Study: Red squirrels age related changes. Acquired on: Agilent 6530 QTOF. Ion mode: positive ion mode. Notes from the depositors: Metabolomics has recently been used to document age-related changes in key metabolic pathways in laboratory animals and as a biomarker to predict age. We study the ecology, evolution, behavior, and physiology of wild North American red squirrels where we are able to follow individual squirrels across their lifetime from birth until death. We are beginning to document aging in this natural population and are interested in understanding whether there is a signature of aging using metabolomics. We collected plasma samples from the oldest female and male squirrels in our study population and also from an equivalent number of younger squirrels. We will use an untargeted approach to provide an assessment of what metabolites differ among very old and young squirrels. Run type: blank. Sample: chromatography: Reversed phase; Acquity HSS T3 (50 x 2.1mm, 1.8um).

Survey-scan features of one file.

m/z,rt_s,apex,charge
793.549,1444,4.9e3,-
776.574,1444,4.9e3,1
758.014,1444,4.3e3,1
399.765,1444,3.6e3,-
400.765,1444,1.6e4,2
380.251,1444,1.3e4,2
731.533,1444,1.2e4,2
401.763,1444,8.2e3,2
381.250,1444,6.6e3,2
379.251,1444,4.0e3,-
397.263,1444,3.7e3,-
399.762,1444,3.6e3,-
731.033,1444,3.4e3,-
728.551,1445,6.0e3,-
792.549,1445,5.7e3,-
728.030,1445,3.7e3,1
184.073,1445,3.4e3,-
761.035,1448,9.6e3,2
831.571,1448,8.2e3,1
770.023,1448,4.3e3,1
805.528,1448,3.9e3,-
399.762,1448,3.3e3,2
409.754,1448,1.3e4,2
478.331,1448,6.7e3,1
787.529,1448,5.3e3,2
852.551,1448,4.9e3,1
788.536,1448,4.1e3,1
764.042,1448,3.8e3,-
591.262,1449,5.5e3,1
752.546,1449,3.4e3,2
397.755,1449,1.5e4,2
790.536,1449,1.5e4,1
403.755,1449,3.5e3,2
422.761,1450,1.7e4,2
774.041,1450,4.3e3,2
800.531,1450,3.6e3,2
775.534,1450,3.4e3,2
422.763,1450,1.8e4,2
372.748,1450,7.0e3,2
804.035,1450,3.6e3,-
431.749,1450,3.4e3,2
809.565,1451,6.7e3,-
764.531,1451,4.2e3,1
391.756,1451,7.3e3,-
763.530,1451,3.3e3,-
797.535,1451,3.1e3,-
813.540,1452,5.4e3,-
502.331,1452,1.2e4,1
503.332,1452,3.8e3,-
801.542,1453,1.1e4,2
419.749,1453,8.2e3,2
615.263,1453,8.0e3,1
337.167,1453,7.5e3,1
810.539,1453,5.1e3,-
811.024,1453,4.9e3,2
285.133,1453,4.8e3,2
762.535,1453,4.1e3,-
392.257,1453,3.9e3,-
418.747,1453,3.3e3,2
866.522,1453,3.3e3,1
740.532,1453,6.7e3,1
420.750,1453,3.9e3,2
785.037,1454,3.6e3,-
884.499,1454,3.1e3,1
775.052,1454,9.6e3,2
748.562,1454,3.9e3,2
778.056,1454,3.9e3,1
393.260,1455,1.1e4,2
394.258,1455,5.4e3,2
416.365,1456,6.3e3,1
740.555,1456,5.8e3,-
182.970,1456,4.7e3,-
84.960,1456,2.2e4,-
145.955,1456,1.5e4,1
140.995,1456,1.2e4,-
141.959,1456,9.8e3,-
877.724,1456,5.9e3,1
101.965,1456,5.3e3,-
167.010,1456,3.6e3,-
854.566,1456,3.6e3,1
99.969,1457,1.3e4,-
794.568,1457,1.1e4,1
816.544,1457,8.2e3,1
369.352,1457,7.1e3,1
903.742,1457,7.0e3,1
142.991,1457,4.4e3,-
174.959,1457,3.9e3,-
780.043,1457,3.8e3,-
450.298,1457,3.2e3,-
469.366,1457,7.3e3,1
127.957,1457,7.1e3,-
173.961,1457,5.6e3,-
795.566,1457,5.4e3,1
752.027,1457,5.1e3,-
116.986,1457,4.8e3,-
822.531,1457,4.6e3,-
777.038,1457,3.6e3,2
386.756,1457,3.2e3,-
159.982,1458,4.6e3,1
429.373,1458,4.5e3,1
311.152,1458,3.7e3,-
113.976,1458,3.0e3,-
770.568,1459,1.6e4,1
372.272,1459,9.1e3,2
792.552,1459,8.4e3,1
788.537,1459,6.9e3,2
791.544,1459,4.6e3,2
797.528,1459,3.3e3,2
478.330,1459,1.6e4,1
385.168,1460,5.6e3,1
825.540,1461,1.7e4,2
834.541,1461,9.1e3,-
835.029,1461,6.7e3,2
430.749,1461,4.0e3,2
444.261,1461,3.3e3,2
431.749,1461,6.7e3,2
720.559,1461,4.2e3,1
432.750,1461,4.1e3,2
890.523,1461,3.2e3,1
832.582,1462,1.0e4,1
591.264,1462,7.8e3,1
786.525,1462,7.3e3,1
766.554,1462,5.6e3,1
739.573,1462,8.1e3,-
816.550,1462,6.3e3,2
756.591,1462,5.3e3,-
722.518,1462,3.7e3,1
813.541,1463,9.4e3,2
823.031,1463,4.3e3,2
802.539,1463,8.4e3,2
361.167,1463,5.7e3,-
419.749,1463,4.7e3,2
418.746,1463,3.7e3,-
801.539,1464,1.6e4,2
811.027,1464,6.6e3,1
790.553,1465,3.2e3,-
740.526,1465,4.7e3,1
789.543,1465,4.7e3,2
777.542,1470,1.6e4,2
786.532,1470,7.2e3,2
716.527,1470,6.5e3,1
779.041,1470,3.5e3,2
789.540,1471,4.4e3,2
420.262,1471,3.6e3,-
406.749,1471,3.1e3,2
804.555,1471,1.8e4,1
478.330,1471,1.3e4,1
407.749,1471,5.8e3,2
854.568,1471,5.1e3,1
591.262,1472,6.5e3,1
743.605,1472,4.3e3,1
410.762,1472,3.7e3,2
802.550,1472,1.2e4,2
812.039,1472,5.5e3,-
806.056,1472,5.4e3,-
420.259,1472,3.3e3,-
423.770,1473,2.2e4,2
811.585,1473,1.6e4,-
186.982,1473,5.8e3,-
836.548,1473,3.2e3,2
143.959,1473,1.8e4,-
168.982,1473,1.3e4,-
827.556,1473,6.7e3,2
828.555,1473,4.4e3,1
432.755,1473,4.2e3,-
127.957,1473,3.9e3,-
99.969,1474,6.2e3,-
141.960,1474,5.7e3,-
716.554,1474,4.0e3,-
766.546,1474,1.2e4,1
768.557,1474,1.1e4,1
140.995,1474,5.5e3,-
791.048,1474,5.5e3,1
824.545,1474,4.4e3,2
819.062,1474,3.9e3,1
799.545,1474,3.0e3,2
815.556,1475,9.6e3,2
794.052,1475,3.3e3,-
504.346,1476,1.3e4,1
792.587,1476,9.9e3,1
337.168,1476,6.9e3,1
790.571,1476,2.1e4,1
814.558,1476,3.7e3,-
803.556,1477,1.6e4,2
184.986,1477,1.5e4,1
742.541,1477,1.5e4,1
84.960,1477,1.3e4,-
812.551,1477,1.1e4,2
818.566,1477,6.9e3,-
617.279,1477,5.9e3,1
764.525,1477,4.0e3,-
868.537,1477,3.0e3,1
431.389,1478,1.9e4,1
430.381,1478,1.0e4,-
145.955,1478,6.9e3,-
798.583,1478,4.5e3,-
805.060,1478,4.0e3,-
429.373,1478,3.6e3,-
748.531,1478,1.7e4,1
820.585,1478,9.1e3,1
420.756,1478,5.2e3,-
419.758,1478,3.5e3,-
734.602,1479,4.5e3,-
777.067,1479,4.2e3,2
385.284,1479,3.9e3,2
363.184,1479,3.6e3,1
925.515,1482,3.3e3,1
591.263,1483,7.5e3,1
770.578,1483,3.7e3,-
718.575,1483,1.3e4,1
695.571,1483,3.2e3,-
856.581,1484,8.3e3,-
903.741,1484,6.7e3,1
703.567,1484,5.8e3,1
671.573,1484,4.3e3,1
877.724,1484,3.1e3,1
816.585,1484,1.7e4,1
746.517,1484,1.3e4,1
822.592,1484,7.2e3,-
907.720,1484,6.4e3,1
838.575,1485,3.3e3,1
778.549,1485,3.2e3,2
386.761,1486,6.3e3,2
857.583,1486,5.0e3,-
575.269,1486,3.4e3,1
390.764,1487,8.0e3,2
399.755,1487,4.0e3,2
776.558,1487,3.8e3,1
141.959,1487,9.4e3,-
775.566,1487,8.2e3,-
722.512,1487,5.0e3,1
101.965,1487,4.8e3,-
700.528,1488,1.5e4,1
145.954,1488,1.3e4,1
405.770,1488,9.1e3,2
722.508,1488,5.7e3,1
173.961,1488,4.7e3,-
84.960,1488,2.2e4,-
99.969,1488,1.1e4,-
116.986,1488,4.4e3,-
142.990,1488,4.3e3,-
561.449,1488,4.3e3,1
127.957,1489,6.9e3,-
813.598,1489,5.4e3,-
159.982,1489,4.1e3,-
182.969,1489,4.0e3,1
504.344,1489,3.5e3,1
617.279,1489,3.3e3,-
829.575,1489,3.2e3,-
424.776,1489,1.2e4,2
140.995,1489,9.5e3,-
415.769,1489,4.6e3,2
167.010,1489,3.8e3,-
403.772,1490,1.6e4,2
412.761,1490,7.8e3,2
413.758,1490,4.4e3,2
577.283,1490,4.4e3,1
809.064,1490,3.8e3,-
799.561,1490,3.1e3,2
805.564,1490,3.3e3,2
822.600,1491,5.4e3,1
398.289,1491,5.2e3,-
840.578,1491,3.0e3,1
784.058,1491,5.5e3,-
819.606,1492,6.9e3,-
779.559,1496,2.0e4,2
788.545,1496,9.8e3,2
771.576,1496,5.3e3,2
781.058,1496,5.0e3,-
718.540,1496,5.0e3,1
787.549,1496,3.3e3,-
478.330,1496,1.9e4,1
780.572,1496,1.8e4,1
339.183,1496,7.9e3,1
407.759,1496,4.1e3,2
805.061,1496,3.5e3,-
726.544,1497,7.3e3,1
421.269,1497,5.5e3,2
807.576,1497,4.1e3,-
802.570,1497,3.3e3,1
844.552,1497,3.3e3,-
733.622,1498,1.3e4,1
819.593,1498,7.0e3,-
797.065,1498,3.9e3,-
820.072,1498,3.6e3,-
755.603,1498,3.3e3,-
759.582,1499,4.1e3,-
416.781,1499,1.1e4,2
425.768,1499,7.3e3,2
817.064,1499,7.0e3,-
834.076,1499,4.4e3,-
436.777,1500,1.9e4,2
748.581,1500,7.7e3,1
853.570,1500,3.8e3,2
445.765,1500,3.3e3,-
145.955,1501,1.1e4,1
756.591,1501,7.0e3,-
806.596,1501,6.2e3,1
752.559,1501,6.1e3,1
182.971,1501,3.7e3,-
168.982,1501,2.2e4,1
140.995,1501,8.3e3,-
805.612,1501,8.1e3,-
141.959,1501,7.8e3,-
814.559,1501,7.5e3,1
116.986,1501,4.1e3,-
101.965,1501,3.7e3,-
587.465,1501,3.6e3,1
182.968,1501,3.6e3,-
159.983,1501,3.5e3,-
142.991,1501,3.1e3,-
84.960,1502,2.0e4,-
798.600,1502,1.9e4,1
99.969,1502,9.9e3,-
820.587,1502,9.4e3,1
127.957,1502,5.5e3,-
173.962,1502,4.3e3,-
167.010,1502,3.2e3,-
745.618,1502,1.7e4,-
767.597,1502,4.1e3,-
781.581,1502,3.9e3,-
809.069,1502,3.8e3,-
504.345,1503,5.2e3,1
821.079,1503,3.9e3,2
804.571,1503,3.6e3,2
433.764,1504,5.2e3,2
361.169,1504,4.7e3,1
829.573,1505,1.3e4,2
838.573,1505,5.2e3,-
839.060,1505,5.2e3,2
718.576,1505,1.2e4,1
818.071,1506,8.2e3,2
820.610,1506,7.4e3,-
826.562,1507,4.3e3,2
814.562,1511,7.7e3,2
805.572,1511,1.9e4,2
797.585,1511,3.4e3,2
434.277,1512,4.5e3,2
422.762,1512,3.9e3,2
420.763,1512,3.8e3,2
337.167,1512,7.2e3,1
827.568,1512,3.2e3,-
888.538,1512,3.1e3,1
506.361,1513,1.3e4,1
421.764,1513,6.5e3,2
870.560,1513,3.4e3,-
424.784,1513,4.8e3,2
833.589,1514,1.3e4,-
830.580,1514,5.4e3,2
782.586,1514,1.1e4,-
831.626,1514,7.4e3,-
783.600,1514,6.7e3,-
804.579,1514,4.0e3,-
169.982,1514,3.7e3,-
437.785,1515,9.9e3,2
771.632,1515,1.2e4,1
742.572,1515,1.2e4,1
793.608,1515,4.9e3,-
834.088,1515,4.0e3,-
766.570,1516,1.8e4,1
816.587,1516,1.1e4,-
391.771,1517,3.3e3,2
406.777,1517,4.0e3,2
758.578,1518,7.8e3,-
752.559,1518,5.9e3,1
702.545,1518,5.7e3,-
759.608,1518,5.6e3,-
429.373,1519,1.0e4,1
866.548,1519,3.6e3,-
909.546,1520,7.1e3,1
182.970,1520,5.5e3,-
876.588,1520,3.2e3,-
703.559,1520,3.2e3,-
627.535,1520,5.0e3,1
881.739,1520,3.3e3,-
145.955,1521,1.8e4,1
820.620,1521,1.4e4,-
907.767,1521,1.1e4,1
369.352,1521,9.9e3,1
909.722,1521,9.0e3,1
840.583,1521,7.9e3,1
842.600,1521,6.7e3,1
669.558,1521,5.5e3,1
953.747,1521,3.6e3,1
893.724,1521,3.6e3,1
923.763,1521,3.5e3,1
785.620,1521,3.2e3,-
911.731,1521,1.9e4,1
613.481,1521,1.8e4,1
99.969,1521,1.4e4,-
186.982,1521,1.4e4,-
695.575,1521,1.2e4,1
140.995,1521,1.2e4,-
905.755,1521,1.1e4,1
671.573,1521,8.5e3,1
903.742,1521,7.7e3,1
937.744,1521,6.3e3,1
877.715,1521,5.1e3,1
928.753,1521,4.9e3,-
929.757,1521,4.8e3,1
